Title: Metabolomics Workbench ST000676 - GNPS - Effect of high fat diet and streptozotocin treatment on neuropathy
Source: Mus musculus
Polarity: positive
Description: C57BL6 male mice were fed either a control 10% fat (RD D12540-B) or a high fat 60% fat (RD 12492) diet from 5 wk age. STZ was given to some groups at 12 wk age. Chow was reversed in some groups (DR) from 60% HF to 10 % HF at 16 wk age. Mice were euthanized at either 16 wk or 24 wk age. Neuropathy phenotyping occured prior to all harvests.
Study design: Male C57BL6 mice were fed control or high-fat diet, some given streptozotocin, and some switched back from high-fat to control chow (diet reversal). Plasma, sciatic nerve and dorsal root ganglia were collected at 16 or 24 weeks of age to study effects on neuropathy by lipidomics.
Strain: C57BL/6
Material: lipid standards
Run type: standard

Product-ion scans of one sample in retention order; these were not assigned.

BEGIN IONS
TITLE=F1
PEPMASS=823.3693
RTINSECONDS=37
409.1627 29
437.1941 100
823.3699 35
END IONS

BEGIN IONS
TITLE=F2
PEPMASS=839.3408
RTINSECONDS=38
425.1352 32
453.1685 100
839.3461 28
END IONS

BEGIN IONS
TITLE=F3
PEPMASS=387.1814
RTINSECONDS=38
93.0703 3
105.0708 100
119.0481 4
121.0647 19
147.0652 4
267.1218 7
281.1015 3
387.1818 92
END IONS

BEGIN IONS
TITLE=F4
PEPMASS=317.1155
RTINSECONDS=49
98.9752 9
128.9537 7
214.9522 5
216.9450 8
256.9636 63
257.9722 5
274.9768 4
282.2498 8
298.9457 6
317.1152 100
END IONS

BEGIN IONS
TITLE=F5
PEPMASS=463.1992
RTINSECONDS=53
59.0632 17
298.9517 6
301.1349 10
341.0093 7
342.0238 8
358.9280 10
380.9529 10
445.2398 5
446.1092 10
463.2040 100
END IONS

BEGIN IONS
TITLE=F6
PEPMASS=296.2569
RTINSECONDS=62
121.0278 3
149.0225 100
205.0849 17
279.1587 20
296.2556 6
END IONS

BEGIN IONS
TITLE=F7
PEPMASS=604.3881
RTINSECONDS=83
177.1263 10
207.1027 12
263.1640 23
327.2894 13
475.2379 11
531.2891 5
551.2992 3
569.3119 16
587.3258 8
604.3866 100
END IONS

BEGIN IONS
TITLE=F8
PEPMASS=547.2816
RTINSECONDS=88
59.0625 11
133.0875 1
248.2137 1
291.2305 1
292.2284 1
404.2241 1
530.2715 1
530.3770 12
545.5456 1
547.2789 100
END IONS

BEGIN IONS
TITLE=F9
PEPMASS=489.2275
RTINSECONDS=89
105.0692 32
119.0483 9
211.0955 2
249.1128 6
293.0995 3
301.1360 3
369.1707 10
383.1568 3
444.9463 2
489.2285 100
END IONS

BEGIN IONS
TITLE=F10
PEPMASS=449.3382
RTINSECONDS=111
59.0625 38
171.0627 2
171.1464 3
301.1388 2
389.2468 1
404.9790 2
449.3382 100
END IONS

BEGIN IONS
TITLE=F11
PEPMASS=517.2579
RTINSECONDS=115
104.1080 9
119.0840 27
239.1456 6
328.2905 10
397.1488 8
440.2950 7
456.9307 9
457.2913 21
458.2919 100
517.2587 90
END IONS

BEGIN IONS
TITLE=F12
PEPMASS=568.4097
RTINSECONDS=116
184.0728 13
492.3434 8
510.3538 100
568.4076 14
END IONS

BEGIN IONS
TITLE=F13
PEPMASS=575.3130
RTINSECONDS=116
59.0625 9
149.0223 8
150.0255 3
205.0856 7
206.0874 3
279.1588 15
280.1603 14
532.3359 3
533.3424 4
575.3112 100
END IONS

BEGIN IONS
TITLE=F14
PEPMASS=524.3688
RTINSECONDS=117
104.1052 1
139.0154 3
198.0873 26
327.3008 3
457.2780 2
457.3012 2
473.2668 5
516.3683 11
517.3635 1
524.3705 100
END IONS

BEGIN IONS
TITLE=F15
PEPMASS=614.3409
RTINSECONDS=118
451.2197 22
473.2642 35
532.3370 100
554.3234 12
614.3371 83
END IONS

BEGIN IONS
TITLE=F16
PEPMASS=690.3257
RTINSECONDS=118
527.2072 20
532.3337 8
630.3032 100
690.3186 11
END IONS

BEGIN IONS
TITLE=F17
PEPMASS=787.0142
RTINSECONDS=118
473.2639 21
532.3369 100
533.3398 9
787.0114 26
END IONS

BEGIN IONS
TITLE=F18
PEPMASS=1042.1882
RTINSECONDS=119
473.2623 25
474.2659 10
532.3362 100
533.3400 62
1042.1853 51
END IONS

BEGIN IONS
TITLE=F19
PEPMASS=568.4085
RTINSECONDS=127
184.0727 19
492.3450 6
510.3542 100
END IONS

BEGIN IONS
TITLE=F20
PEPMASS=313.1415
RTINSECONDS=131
91.0557 70
105.0307 4
149.0238 100
183.0677 4
205.0831 35
210.9326 4
239.0764 7
269.0299 4
271.9251 5
313.1447 74
END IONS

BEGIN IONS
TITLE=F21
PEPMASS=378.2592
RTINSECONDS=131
83.0868 7
100.1120 100
256.9716 14
262.0390 5
279.0929 6
292.8934 14
343.2014 5
343.2171 5
343.2281 9
361.3244 5
END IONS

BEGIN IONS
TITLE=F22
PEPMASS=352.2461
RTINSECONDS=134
74.0973 100
279.0913 4
335.1872 4
335.2873 8
352.2484 52
END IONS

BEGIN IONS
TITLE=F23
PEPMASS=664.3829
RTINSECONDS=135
105.0704 5
265.1058 3
295.1173 6
517.2153 6
517.2385 5
527.3057 5
535.2360 16
591.2886 6
647.3565 100
664.3865 83
END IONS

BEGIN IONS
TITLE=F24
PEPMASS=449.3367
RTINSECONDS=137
59.0629 66
88.1124 3
171.0637 2
171.1497 8
301.1366 5
342.9577 4
361.0186 3
414.2988 2
449.3418 100
END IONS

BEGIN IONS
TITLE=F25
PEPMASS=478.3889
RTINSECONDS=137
88.0766 4
88.1127 91
167.9964 11
377.1384 12
377.1881 7
478.3954 100
END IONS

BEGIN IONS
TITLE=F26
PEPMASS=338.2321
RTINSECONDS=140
59.0616 100
60.0650 12
60.0832 12
149.0220 5
256.9645 5
END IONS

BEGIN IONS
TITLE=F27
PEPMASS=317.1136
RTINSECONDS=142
98.9727 5
128.9557 7
256.9618 33
257.9051 3
258.2304 12
282.2425 5
298.9543 6
298.9935 3
300.1453 8
317.1145 100
END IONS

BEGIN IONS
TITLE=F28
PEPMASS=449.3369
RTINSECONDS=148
59.0626 46
88.1094 2
282.8893 2
298.9519 2
329.8931 2
360.9613 3
367.2449 2
388.9106 1
389.0192 1
449.3402 100
END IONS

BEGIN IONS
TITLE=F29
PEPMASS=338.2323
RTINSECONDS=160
59.0619 100
60.0647 15
60.0819 15
149.0210 6
256.9606 7
279.1582 3
280.1016 5
END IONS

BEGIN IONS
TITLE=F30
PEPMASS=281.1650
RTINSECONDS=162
121.0277 3
122.0309 3
149.0220 53
150.0257 83
151.0274 100
205.0855 4
206.0880 8
207.0915 20
281.1641 29
END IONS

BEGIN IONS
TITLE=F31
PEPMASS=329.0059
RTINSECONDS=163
59.0607 14
98.9845 100
174.9905 48
176.9898 26
250.9976 27
252.9957 43
255.1279 14
312.2165 19
312.3037 15
329.0051 91
END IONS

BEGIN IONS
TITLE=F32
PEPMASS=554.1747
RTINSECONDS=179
207.0319 6
223.0623 23
266.9979 14
281.0504 17
297.0823 6
355.0695 59
371.1009 100
519.1389 5
537.1476 10
554.1760 31
END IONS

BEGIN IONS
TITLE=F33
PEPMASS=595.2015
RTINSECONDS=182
59.0622 20
301.1478 1
317.1144 28
317.2013 2
426.8682 2
470.8608 1
532.8699 2
535.1184 2
550.9730 1
595.2036 100
END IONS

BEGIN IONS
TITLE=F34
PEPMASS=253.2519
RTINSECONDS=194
55.0548 4
57.0759 7
67.0555 21
81.0700 17
85.0355 6
95.0866 6
109.0973 9
127.0900 13
150.0227 4
236.1709 100
END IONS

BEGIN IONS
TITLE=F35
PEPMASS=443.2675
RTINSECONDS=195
309.2094 79
327.2209 3
383.2490 10
443.2654 100
END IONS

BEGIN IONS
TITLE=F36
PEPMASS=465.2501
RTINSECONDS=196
186.9931 2
213.0023 4
301.1429 23
323.2263 8
383.2527 10
391.2142 17
405.2195 9
430.2555 3
432.0740 2
465.2494 100
END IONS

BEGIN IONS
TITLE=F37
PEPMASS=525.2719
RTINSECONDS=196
213.0047 6
367.2848 5
391.2140 24
465.2486 100
525.2739 42
END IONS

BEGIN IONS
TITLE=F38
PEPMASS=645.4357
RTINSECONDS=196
301.1412 100
367.2829 12
645.4352 21
END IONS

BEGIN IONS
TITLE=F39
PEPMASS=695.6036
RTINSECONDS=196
351.3069 100
580.5381 76
695.6001 46
END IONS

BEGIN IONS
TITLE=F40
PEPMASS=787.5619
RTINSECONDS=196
309.2099 15
383.2458 8
401.2613 4
443.2679 79
635.4928 5
653.5046 7
727.5378 36
787.5645 100
END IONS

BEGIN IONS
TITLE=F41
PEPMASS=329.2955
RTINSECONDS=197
91.0546 15
98.9842 57
149.0226 22
174.9889 27
176.9869 7
250.9996 10
252.9989 21
270.1435 6
313.1415 22
329.2958 100
END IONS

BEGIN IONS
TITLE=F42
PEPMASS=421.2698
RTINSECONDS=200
59.0621 4
113.0013 15
143.1164 9
143.1532 4
169.0268 53
231.0120 4
326.0421 5
338.9755 6
361.1496 10
421.2678 100
END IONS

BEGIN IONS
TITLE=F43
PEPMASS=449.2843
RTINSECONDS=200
59.0621 100
104.9928 3
367.2809 41
389.2587 6
449.2833 11
END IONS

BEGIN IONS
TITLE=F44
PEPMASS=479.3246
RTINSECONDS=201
59.0622 26
88.0739 2
88.1118 56
89.1157 14
479.3249 100
END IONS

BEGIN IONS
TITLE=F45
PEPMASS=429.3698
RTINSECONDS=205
59.0621 55
341.0238 2
383.3334 2
429.3702 100
END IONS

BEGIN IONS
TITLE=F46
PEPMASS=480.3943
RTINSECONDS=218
88.1125 63
89.1156 23
90.1201 2
167.9923 11
462.2518 6
463.4031 3
480.3954 100
END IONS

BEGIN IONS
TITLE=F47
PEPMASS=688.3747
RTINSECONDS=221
285.1691 8
391.2849 7
392.2869 12
393.2886 12
431.2281 27
511.2478 8
549.2731 12
551.2849 48
671.3401 62
688.3685 100
END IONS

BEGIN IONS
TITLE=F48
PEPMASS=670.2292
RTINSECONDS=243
59.0620 13
128.9506 3
279.0954 9
280.0943 10
392.3164 6
413.2621 5
414.2767 4
503.8800 3
545.9493 3
670.2225 100
END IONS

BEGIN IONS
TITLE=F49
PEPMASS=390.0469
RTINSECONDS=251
149.0232 15
281.2835 20
311.2938 73
313.2820 12
341.3029 43
349.0568 25
355.2657 21
355.2841 20
355.3189 52
373.3292 100
END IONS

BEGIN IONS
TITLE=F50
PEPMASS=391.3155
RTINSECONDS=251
71.0867 4
113.1324 3
149.0227 100
167.0335 16
261.1483 3
279.1595 10
END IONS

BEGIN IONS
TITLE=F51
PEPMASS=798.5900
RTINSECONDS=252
149.0225 13
167.0335 5
261.1478 3
279.1587 7
391.2845 100
408.3101 4
798.5904 15
END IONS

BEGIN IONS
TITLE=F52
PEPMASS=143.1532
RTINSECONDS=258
59.0638 14
60.0458 6
60.0793 1
61.0695 1
69.0718 1
84.0816 7
101.0101 1
101.1057 12
102.0901 12
143.1534 100
END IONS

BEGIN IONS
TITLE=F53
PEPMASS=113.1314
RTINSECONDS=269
56.0507 9
67.0568 24
69.0460 100
69.0760 52
71.0605 17
71.9398 63
77.0402 36
79.0528 44
84.9979 15
96.0775 41
END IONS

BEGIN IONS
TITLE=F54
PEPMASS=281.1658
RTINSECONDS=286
121.0291 4
123.0330 3
149.0222 59
150.0260 82
151.0276 100
205.0886 3
206.0891 7
207.0898 17
281.1635 22
END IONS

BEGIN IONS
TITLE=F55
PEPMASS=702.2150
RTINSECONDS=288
223.0629 10
281.0514 11
297.0839 7
341.0180 16
355.0693 43
371.1006 44
429.0894 32
445.1201 30
667.1760 10
702.2145 100
END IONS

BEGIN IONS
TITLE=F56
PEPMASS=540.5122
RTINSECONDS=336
59.0621 14
88.1119 4
261.1176 7
262.1107 4
262.9783 4
496.3091 6
497.0097 4
505.4550 4
523.3998 8
540.5106 100
END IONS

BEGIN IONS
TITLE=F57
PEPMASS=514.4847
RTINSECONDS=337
88.1121 72
301.1439 9
413.2688 52
452.8828 7
456.3508 6
470.8707 4
479.3125 5
497.4121 4
497.4719 5
514.4800 100
END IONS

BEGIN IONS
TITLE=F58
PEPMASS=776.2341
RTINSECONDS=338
223.0609 5
281.0512 11
341.0183 10
355.0695 28
371.1008 31
429.0915 15
445.1204 20
503.1089 13
741.2101 7
776.2344 100
END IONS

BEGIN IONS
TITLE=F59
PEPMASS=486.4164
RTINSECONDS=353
59.0622 5
71.0877 6
85.1006 7
101.0231 5
169.1950 5
199.0938 13
253.2871 33
353.3031 27
469.3892 85
486.4193 100
END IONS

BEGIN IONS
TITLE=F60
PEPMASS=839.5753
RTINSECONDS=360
579.5346 100
822.5493 15
839.5766 23
END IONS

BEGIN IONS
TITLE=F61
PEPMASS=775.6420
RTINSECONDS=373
184.0731 21
717.5902 100
775.6438 18
END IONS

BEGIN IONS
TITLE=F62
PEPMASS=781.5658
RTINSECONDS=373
556.5109 10
658.4583 44
680.4957 17
681.5037 15
739.5771 100
740.5758 58
741.5829 25
750.5651 12
761.5546 26
781.5685 84
END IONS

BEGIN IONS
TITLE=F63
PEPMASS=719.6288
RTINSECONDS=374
184.0728 100
185.0759 44
186.0771 18
701.5835 9
717.3004 4
END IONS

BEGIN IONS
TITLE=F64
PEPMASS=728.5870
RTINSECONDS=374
184.0728 28
556.5061 14
680.4981 31
681.5056 4
717.5896 100
718.5942 11
END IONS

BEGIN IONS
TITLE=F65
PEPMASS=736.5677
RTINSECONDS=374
469.8054 2
516.5111 5
517.5229 1
534.5231 7
535.5258 2
696.4530 1
697.4501 1
707.0269 7
707.5203 2
736.5645 100
END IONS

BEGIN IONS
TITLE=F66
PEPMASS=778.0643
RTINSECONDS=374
184.0720 14
718.5934 9
719.5949 100
720.5888 10
720.6119 7
739.5765 16
740.5754 19
747.5486 7
748.0590 15
778.0732 47
END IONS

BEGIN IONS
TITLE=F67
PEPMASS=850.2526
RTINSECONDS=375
281.0506 7
341.0181 6
355.0699 28
371.1008 23
429.0898 10
445.1198 12
503.1095 4
519.1351 3
815.2142 15
850.2513 100
END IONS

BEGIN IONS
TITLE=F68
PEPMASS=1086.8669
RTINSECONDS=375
184.0727 9
680.4971 7
717.5898 100
718.5963 13
739.5729 52
740.5760 9
1086.8687 34
END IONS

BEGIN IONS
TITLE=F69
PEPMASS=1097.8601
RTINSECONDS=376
680.4921 13
739.5722 100
740.5739 15
1097.8622 61
END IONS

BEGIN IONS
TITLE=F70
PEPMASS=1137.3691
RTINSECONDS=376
680.4930 10
680.5176 7
681.4832 5
739.5727 100
740.5734 39
741.5864 9
1106.3405 44
1106.8448 10
1107.3329 5
1107.3650 4
END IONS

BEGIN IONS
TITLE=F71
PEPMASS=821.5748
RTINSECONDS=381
556.5088 8
680.5055 18
739.5722 89
821.5721 100
END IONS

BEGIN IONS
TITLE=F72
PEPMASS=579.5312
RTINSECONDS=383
301.1412 100
579.5338 67
END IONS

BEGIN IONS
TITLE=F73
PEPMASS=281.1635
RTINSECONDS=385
121.0284 5
122.0309 4
123.0313 4
149.0223 58
150.0260 81
151.0274 100
205.0840 3
206.0895 10
207.0914 19
281.1648 28
END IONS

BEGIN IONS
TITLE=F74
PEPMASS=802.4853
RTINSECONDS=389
223.9720 2
445.2009 12
532.2314 21
579.5295 2
715.4626 42
802.4973 100
END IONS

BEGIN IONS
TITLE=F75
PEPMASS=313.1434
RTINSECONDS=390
91.0548 71
121.0284 4
149.0228 100
205.0854 26
239.0699 3
239.0874 3
313.1445 44
END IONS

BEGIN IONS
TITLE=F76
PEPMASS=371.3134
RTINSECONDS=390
59.0639 68
111.0459 39
129.0534 100
147.0653 36
166.9488 57
259.1900 44
268.2621 61
354.3686 50
355.1139 68
356.2464 36
END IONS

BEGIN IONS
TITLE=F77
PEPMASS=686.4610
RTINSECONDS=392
149.0229 30
167.0335 8
205.0854 9
279.1589 41
391.2835 100
408.3152 3
523.4767 6
686.4619 10
END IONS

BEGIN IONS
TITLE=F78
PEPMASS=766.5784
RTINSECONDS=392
579.5351 18
580.5387 41
581.5416 100
749.5504 3
END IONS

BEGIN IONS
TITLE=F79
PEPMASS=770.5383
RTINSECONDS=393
579.5366 18
580.5386 22
581.5420 100
753.5571 13
END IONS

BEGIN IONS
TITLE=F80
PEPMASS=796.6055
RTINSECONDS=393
198.9722 4
579.5342 49
580.5358 100
779.5611 21
796.5939 67
END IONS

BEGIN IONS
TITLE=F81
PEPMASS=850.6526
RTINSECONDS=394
579.5360 6
789.4915 8
790.5002 100
850.6512 29
END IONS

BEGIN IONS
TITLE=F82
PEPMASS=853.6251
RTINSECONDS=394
579.5367 100
580.5378 21
581.5645 3
752.5853 3
790.5287 4
793.4934 18
795.5201 47
836.5361 7
836.5867 8
END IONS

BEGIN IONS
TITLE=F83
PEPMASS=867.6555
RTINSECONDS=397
579.5373 11
580.5356 6
581.5445 6
607.5642 12
764.5494 4
766.5741 4
807.5050 4
809.6009 38
831.4962 18
867.6671 100
END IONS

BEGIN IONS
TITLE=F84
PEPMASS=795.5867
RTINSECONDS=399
579.5340 100
778.5609 20
795.5868 14
END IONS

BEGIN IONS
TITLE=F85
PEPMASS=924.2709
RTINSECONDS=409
281.0508 4
341.0180 4
355.0707 16
371.1006 20
429.0880 15
445.1184 13
503.1070 2
519.1393 2
889.2358 11
924.2719 100
END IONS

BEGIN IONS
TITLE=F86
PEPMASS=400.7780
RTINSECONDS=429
86.0993 3
309.2107 100
310.2190 16
400.7793 30
END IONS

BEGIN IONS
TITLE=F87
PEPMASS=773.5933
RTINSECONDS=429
184.0726 15
601.5139 8
725.5059 15
762.6011 100
763.6041 18
773.5884 16
END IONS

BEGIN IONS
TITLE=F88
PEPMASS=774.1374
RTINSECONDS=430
184.0721 25
579.5347 3
601.5161 8
602.5181 6
725.5064 16
726.5156 11
762.5997 100
763.6042 100
764.6045 9
END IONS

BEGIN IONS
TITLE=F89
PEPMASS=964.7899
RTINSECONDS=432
413.2654 18
574.5171 100
964.7952 59
END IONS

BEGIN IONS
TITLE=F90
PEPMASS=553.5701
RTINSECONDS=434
252.2681 10
253.2721 9
264.2682 66
265.2717 69
282.2794 14
283.2827 15
505.5178 10
517.5176 30
535.5274 100
END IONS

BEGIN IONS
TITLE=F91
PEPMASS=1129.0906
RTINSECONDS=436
574.5179 72
575.5207 100
576.5242 98
577.4399 9
577.5257 38
END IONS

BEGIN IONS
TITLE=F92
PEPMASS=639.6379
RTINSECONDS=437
88.1126 27
264.2704 7
282.2769 1
516.5071 1
534.5275 22
552.5408 10
637.5939 1
639.6390 100
END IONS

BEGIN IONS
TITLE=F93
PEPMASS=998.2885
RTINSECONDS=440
281.0511 3
355.0703 11
371.1019 13
429.0887 9
445.1192 9
503.1077 5
579.5333 7
720.5546 9
963.2531 9
998.2877 100
END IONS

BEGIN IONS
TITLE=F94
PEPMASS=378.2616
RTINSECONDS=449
83.0866 3
100.1129 100
149.0264 6
256.9645 5
261.0469 4
284.9690 3
325.2273 4
343.2330 8
361.2366 5
378.2614 89
END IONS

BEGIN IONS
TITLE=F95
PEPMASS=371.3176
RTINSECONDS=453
59.0623 21
111.0474 6
129.0515 9
164.9508 5
166.9516 32
266.9854 6
268.9769 100
354.3742 8
355.1094 6
371.3167 42
END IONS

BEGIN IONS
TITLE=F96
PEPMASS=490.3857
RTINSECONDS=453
83.0890 7
100.1116 100
133.0878 4
149.0220 8
391.2831 8
449.3591 5
455.3101 16
473.2877 7
473.3657 7
473.4029 14
END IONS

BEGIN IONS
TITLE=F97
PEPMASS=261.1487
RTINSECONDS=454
98.9751 100
99.9783 42
140.0016 22
158.9956 54
159.0168 23
159.0328 46
159.9686 8
160.0034 15
220.1045 18
END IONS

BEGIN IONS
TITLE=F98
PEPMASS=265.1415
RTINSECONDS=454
121.0283 6
145.0056 5
149.0232 100
191.0683 7
205.0837 11
223.9732 4
265.1381 11
END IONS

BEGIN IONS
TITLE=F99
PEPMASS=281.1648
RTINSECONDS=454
121.0283 4
122.0318 4
149.0219 53
150.0255 83
151.0279 100
205.0868 4
206.0893 8
207.0901 22
281.1666 23
END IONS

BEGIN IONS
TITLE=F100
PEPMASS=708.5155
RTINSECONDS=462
430.2296 1
439.2101 1
495.2653 8
551.3326 5
551.3553 2
593.5057 2
593.5399 3
607.3864 15
663.4532 28
708.5095 100
END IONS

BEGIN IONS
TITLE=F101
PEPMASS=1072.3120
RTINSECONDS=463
281.0514 3
341.0160 3
355.0695 11
371.1006 12
429.0876 9
445.1183 10
503.1078 4
519.1362 2
1037.2631 13
1072.3079 100
END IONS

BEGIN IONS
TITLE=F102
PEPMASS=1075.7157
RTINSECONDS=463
355.0713 3
356.0677 2
371.0996 3
413.2640 11
431.0934 2
685.4345 79
1041.2700 5
1075.7137 100
END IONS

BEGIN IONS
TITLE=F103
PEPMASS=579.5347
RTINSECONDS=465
301.1419 100
579.5347 44
END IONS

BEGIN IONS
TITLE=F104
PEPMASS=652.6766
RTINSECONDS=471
88.1125 13
261.1132 1
301.1398 5
374.3451 3
548.8475 3
565.5656 10
617.6033 2
635.3735 4
635.4166 1
652.6705 100
END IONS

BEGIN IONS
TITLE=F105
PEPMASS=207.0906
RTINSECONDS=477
55.0609 3
124.9416 23
151.0280 25
164.9571 21
165.9676 100
END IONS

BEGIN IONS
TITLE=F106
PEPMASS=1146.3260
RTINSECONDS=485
281.0505 3
341.0176 2
355.0691 11
371.1010 12
429.0885 10
445.1197 9
503.1049 4
519.1384 2
1111.2910 13
1146.3292 100
END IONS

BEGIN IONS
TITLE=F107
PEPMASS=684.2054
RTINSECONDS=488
207.0316 2
221.0833 4
266.9975 1
281.0503 3
295.1043 1
341.0175 14
355.0686 10
400.9871 2
429.0884 25
684.2035 100
END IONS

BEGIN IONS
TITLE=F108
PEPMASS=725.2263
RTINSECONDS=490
59.0633 11
335.1253 54
413.2666 29
413.2861 4
620.8394 4
662.8011 4
665.4530 9
665.4808 5
708.5072 11
725.2278 100
END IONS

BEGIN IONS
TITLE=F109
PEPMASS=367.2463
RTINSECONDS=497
88.1126 100
89.1158 34
322.3078 4
END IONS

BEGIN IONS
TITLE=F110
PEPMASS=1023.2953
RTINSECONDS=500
59.0622 2
413.2667 19
633.5038 56
1023.2885 100
END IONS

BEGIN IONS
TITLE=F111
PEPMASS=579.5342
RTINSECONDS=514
301.1411 100
579.5343 36
END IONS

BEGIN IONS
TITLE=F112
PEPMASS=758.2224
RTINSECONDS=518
147.0650 1
207.0315 1
221.0832 3
281.0506 13
341.0164 6
355.0697 4
415.0371 4
429.0872 8
503.1074 12
758.2227 100
END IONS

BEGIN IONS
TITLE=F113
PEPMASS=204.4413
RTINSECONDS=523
102.9677 8
123.0798 14
127.9556 14
149.0223 100
151.0757 6
163.9684 11
169.0857 20
169.9656 26
186.9922 17
187.0965 12
END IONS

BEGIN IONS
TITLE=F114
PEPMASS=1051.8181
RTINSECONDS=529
413.2665 30
661.5402 100
1051.8203 79
END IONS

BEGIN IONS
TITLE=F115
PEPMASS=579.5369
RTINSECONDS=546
301.1405 100
579.5336 32
END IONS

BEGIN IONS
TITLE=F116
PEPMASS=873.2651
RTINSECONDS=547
59.0627 5
725.2316 2
743.4402 2
749.8271 2
767.4799 4
786.5330 2
813.0161 3
813.4383 13
815.6414 2
873.2726 100
END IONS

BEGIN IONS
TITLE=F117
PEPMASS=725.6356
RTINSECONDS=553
59.0621 8
335.1242 18
335.2648 2
413.2665 15
593.3784 1
621.8333 1
638.4527 3
690.4409 1
708.4966 2
725.6396 100
END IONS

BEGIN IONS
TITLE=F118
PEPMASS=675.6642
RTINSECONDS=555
360.3518 38
640.6281 100
658.6382 5
675.6656 17
END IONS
